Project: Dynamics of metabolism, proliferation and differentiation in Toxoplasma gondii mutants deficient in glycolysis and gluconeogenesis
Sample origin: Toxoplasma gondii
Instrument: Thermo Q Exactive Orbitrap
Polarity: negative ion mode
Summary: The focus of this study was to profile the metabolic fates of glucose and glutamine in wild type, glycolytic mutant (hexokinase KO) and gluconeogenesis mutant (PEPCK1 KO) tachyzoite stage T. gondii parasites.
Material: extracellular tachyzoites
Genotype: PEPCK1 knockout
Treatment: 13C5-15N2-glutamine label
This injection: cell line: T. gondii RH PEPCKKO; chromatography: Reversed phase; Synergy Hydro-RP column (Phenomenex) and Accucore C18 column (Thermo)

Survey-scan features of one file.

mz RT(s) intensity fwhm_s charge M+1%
255.233 1020 6.0e4 2 - -
419.283 1020 3.2e5 12 - -
181.050 1020 1.5e5 36 - -
181.086 1020 1.4e5 2 - -
241.144 1020 1.2e5 2 - -
229.071 1020 1.2e5 2 - -
410.162 1020 6.5e4 2 - -
796.512 1020 2.4e5 5 1 40
761.470 1020 1.7e5 8 - -
852.499 1020 1.4e5 7 1 44
387.115 1020 1.3e5 6 - -
888.569 1020 1.1e5 4 - -
437.311 1020 7.9e4 4 - -
229.108 1020 7.0e4 5 - -
810.530 1021 2.4e5 5 1 43
859.690 1021 2.2e5 6 1 57
692.620 1021 1.7e5 5 - -
798.527 1021 1.5e5 5 - -
629.384 1021 1.5e5 5 1 51
906.471 1021 1.5e5 7 1 49
715.512 1021 1.4e5 3 - -
151.039 1021 1.2e5 33 - -
885.551 1021 9.4e4 4 - -
834.617 1021 8.3e4 4 - -
247.082 1021 6.1e4 5 - -
838.483 1021 3.3e5 6 1 41
370.243 1021 2.2e5 8 - -
138.019 1021 2.0e5 19 - -
732.546 1021 2.0e5 6 1 40
831.596 1021 1.3e5 3 - -
701.424 1021 1.3e5 2 - -
625.337 1021 1.1e5 3 - -
179.034 1021 1.0e5 30 - -
800.499 1021 8.3e4 5 1 80
693.533 1021 8.0e4 12 - -
776.481 1021 7.9e4 5 - -
829.457 1021 7.9e4 9 - -
366.144 1021 7.5e4 15 - -
582.511 1021 7.2e4 3 - -
647.321 1021 7.2e4 9 - -
677.496 1021 6.2e4 3 - -
152.034 1021 6.1e4 16 - -
778.560 1021 1.5e5 5 - -
818.592 1021 1.2e5 2 - -
451.131 1021 1.2e5 14 - -
658.438 1021 1.0e5 3 - -
194.082 1021 9.8e4 14 - -
842.468 1021 9.3e4 10 - -
174.886 1021 8.1e4 7 - -
861.551 1021 7.7e4 5 - -
974.458 1021 7.2e4 4 - -
377.086 1021 7.0e4 11 - -
281.249 1021 6.2e4 7 - -
659.343 1021 6.1e4 3 - -
141.091 1021 1.5e5 29 - -
215.075 1021 1.4e5 5 - -
283.192 1021 1.1e5 6 - -
163.039 1021 1.1e5 6 - -
693.624 1021 7.9e4 8 - -
303.145 1021 7.1e4 5 - -
197.118 1022 2.2e5 6 - -
295.228 1022 1.6e5 41 - -
382.269 1022 1.2e5 7 - -
920.487 1022 8.6e4 2 - -
896.441 1022 7.9e4 6 - -
257.139 1022 6.5e4 3 - -
211.097 1022 1.5e5 41 - -
180.988 1022 1.3e5 8 - -
423.295 1022 1.2e5 5 - -
185.045 1022 8.5e4 3 - -
657.438 1022 2.4e5 11 - -
431.193 1022 1.9e5 7 - -
433.189 1022 1.3e5 10 - -
205.050 1022 7.9e4 4 - -
193.086 1022 1.0e5 18 - -
166.050 1022 8.2e4 5 - -
226.801 1022 8.1e4 10 - -
239.165 1022 7.8e4 2 - -
437.268 1022 7.6e4 5 - -
286.862 1022 6.6e4 7 - -
831.661 1023 1.1e5 3 - -
257.176 1023 7.3e4 2 - -
439.112 1023 7.0e4 3 - -
333.263 1023 1.6e5 7 - -
805.580 1023 1.3e5 9 - -
635.321 1023 1.1e5 7 - -
576.358 1023 8.6e4 6 - -
251.148 1023 7.5e4 10 - -
864.499 1023 7.2e4 3 - -
265.951 1023 6.6e4 6 - -
381.152 1023 7.9e4 11 - -
129.975 1024 2.7e5 20 - -
401.926 1024 7.0e4 10 - -
163.003 1024 1.2e5 43 - -
153.018 1024 1.0e5 37 - -
638.826 1024 6.4e4 2 - -
199.133 1025 1.1e5 12 - -
361.166 1025 6.5e4 12 - -
212.999 1025 6.0e4 7 - -
394.175 1025 2.4e5 19 - -
364.878 1025 1.7e5 15 - -
434.862 1025 1.1e5 12 - -
549.893 1025 1.0e5 7 - -
636.828 1025 9.5e4 6 - -
641.078 1025 7.8e4 6 - -
439.112 1025 6.0e4 2 - -
502.850 1025 1.1e5 8 - -
648.855 1025 6.0e4 7 - -
413.918 1025 1.1e5 13 - -
719.094 1025 1.1e5 3 - -
220.965 1025 8.4e4 15 - -
672.860 1025 6.6e4 2 - -
257.176 1025 6.4e4 3 - -
587.106 1025 6.4e4 12 - -
578.870 1026 3.3e5 9 - -
121.028 1026 3.2e5 186 - -
287.972 1026 2.7e5 12 - -
376.904 1026 2.6e5 8 - -
656.886 1026 2.3e5 8 - -
298.887 1026 2.0e5 11 - -
448.147 1026 1.8e5 12 - -
432.865 1026 1.8e5 9 - -
491.934 1026 1.8e5 9 - -
345.930 1026 1.6e5 16 - -
167.034 1026 1.4e5 56 - -
512.879 1026 1.4e5 7 - -
568.841 1026 1.4e5 6 - -
714.844 1026 1.3e5 5 - -
179.071 1026 1.2e5 23 - -
333.938 1026 9.9e4 11 - -
277.943 1026 9.6e4 16 - -
609.430 1026 9.5e4 8 - -
792.861 1026 9.4e4 3 - -
374.328 1026 8.0e4 13 - -
121.912 1026 7.7e4 9 - -
617.880 1026 7.4e4 6 - -
249.808 1026 6.6e4 7 - -
662.831 1026 6.2e4 5 - -
569.104 1026 6.0e4 4 - -
308.916 1026 3.5e5 11 - -
447.256 1026 3.5e5 4 1 26
165.055 1026 3.2e5 72 - -
246.926 1026 3.0e5 91 - -
104.953 1026 2.9e5 21 - -
159.102 1026 2.8e5 57 - -
151.995 1026 2.4e5 16 - -
139.039 1026 1.8e5 29 - -
123.008 1026 1.6e5 60 - -
433.128 1026 1.6e5 10 - -
505.103 1026 1.4e5 17 - -
366.875 1026 1.3e5 6 - -
580.867 1026 1.3e5 7 - -
570.838 1026 9.4e4 3 - -
229.144 1026 9.2e4 25 - -
519.118 1026 9.0e4 16 - -
243.124 1026 8.8e4 7 - -
179.883 1026 8.8e4 6 - -
144.066 1026 8.6e4 7 - -
215.165 1026 8.0e4 8 - -
108.006 1026 7.8e4 5 - -
211.061 1026 7.2e4 5 - -
197.963 1026 6.7e4 10 - -
109.028 1026 6.4e4 3 - -
584.122 1026 6.2e4 5 - -
243.087 1026 6.0e4 4 - -
143.034 1026 3.5e5 20 - -
296.890 1026 2.4e5 17 - -
423.947 1026 2.4e5 9 - -
323.133 1026 1.8e5 9 - -
141.055 1026 1.8e5 73 - -
186.085 1026 1.7e5 24 - -
141.018 1026 1.6e5 9 - -
157.011 1026 1.5e5 14 - -
228.903 1026 1.4e5 18 - -
173.045 1026 8.1e4 4 - -
704.816 1026 7.4e4 7 - -
203.092 1026 7.3e4 4 - -
213.015 1026 6.8e4 6 - -
217.071 1026 6.0e4 2 - -
142.928 1026 6.0e4 2 - -
174.084 1026 1.2e5 10 - -
559.922 1027 1.2e5 7 - -
215.092 1027 1.1e5 15 - -
128.042 1027 8.5e4 5 - -
253.144 1027 8.1e4 5 - -
205.050 1027 6.6e4 16 - -
646.857 1027 2.2e5 8 - -
197.081 1027 2.1e5 36 - -
444.891 1027 1.9e5 9 - -
623.321 1027 1.7e5 18 - -
665.293 1027 1.7e5 11 - -
573.090 1027 1.3e5 7 - -
594.844 1027 1.0e5 8 - -
516.135 1027 1.0e5 5 - -
114.989 1027 1.0e5 14 - -
390.881 1027 1.0e5 11 - -
230.900 1027 9.5e4 14 - -
205.071 1027 6.7e4 9 - -
138.012 1027 6.4e4 9 - -
400.910 1027 2.2e5 9 - -
